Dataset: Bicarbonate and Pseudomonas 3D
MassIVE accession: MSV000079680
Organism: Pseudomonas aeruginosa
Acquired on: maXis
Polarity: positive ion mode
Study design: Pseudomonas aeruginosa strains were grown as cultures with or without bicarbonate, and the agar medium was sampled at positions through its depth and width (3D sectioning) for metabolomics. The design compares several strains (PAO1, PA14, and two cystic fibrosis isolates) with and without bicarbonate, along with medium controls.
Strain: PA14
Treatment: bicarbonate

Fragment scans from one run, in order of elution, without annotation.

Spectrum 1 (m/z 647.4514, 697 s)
101.0698;33, 225.1818;15, 264.2706;71, 450.2512;16, 477.3551;16, 535.3241;23, 617.5430;18, 644.5137;24, 645.5245;18, 647.4493;100

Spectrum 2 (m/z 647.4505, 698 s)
89.0215;19, 177.1366;15, 237.7897;14, 264.2701;67, 265.2702;26, 282.2837;19, 319.2128;14, 535.3314;28, 645.4995;34, 647.4529;100

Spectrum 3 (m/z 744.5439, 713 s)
269.1073;100, 288.1164;41, 575.3503;25, 603.5368;33, 604.5515;30, 605.5428;67, 687.4826;41, 688.4662;32, 742.6314;25, 744.5380;55

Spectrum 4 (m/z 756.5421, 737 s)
165.1091;15, 184.0735;90, 185.0759;14, 207.1163;14, 228.9232;14, 257.1487;15, 584.2518;15, 584.3912;14, 697.5259;22, 756.5368;100

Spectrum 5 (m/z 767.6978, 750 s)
89.0551;14, 101.0897;13, 123.9361;14, 178.1403;15, 195.0027;17, 260.1639;100, 261.1674;24, 261.1890;18, 304.1995;15, 325.1418;14

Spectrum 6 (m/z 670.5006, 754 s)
158.9673;20, 181.0166;11, 337.2300;12, 366.0640;15, 415.2122;11, 419.2319;11, 446.2603;16, 499.1108;11, 558.3757;28, 670.4995;100

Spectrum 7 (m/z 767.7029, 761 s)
162.9580;10, 164.0184;11, 247.2435;9, 260.0643;9, 260.1649;100, 261.1715;19, 262.1698;9, 275.1611;10, 288.2115;11, 435.1917;8

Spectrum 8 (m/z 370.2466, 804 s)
84.9593;10, 124.0860;100, 148.0849;14, 165.1176;9, 166.1013;9, 171.0723;9, 210.9642;9, 230.1357;13, 268.2586;15, 269.2700;9

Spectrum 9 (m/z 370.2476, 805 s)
83.0582;9, 124.0858;100, 133.9684;9, 189.1106;9, 268.2639;10, 269.0355;11, 271.1666;8, 324.3307;12, 334.3285;8, 368.3588;9
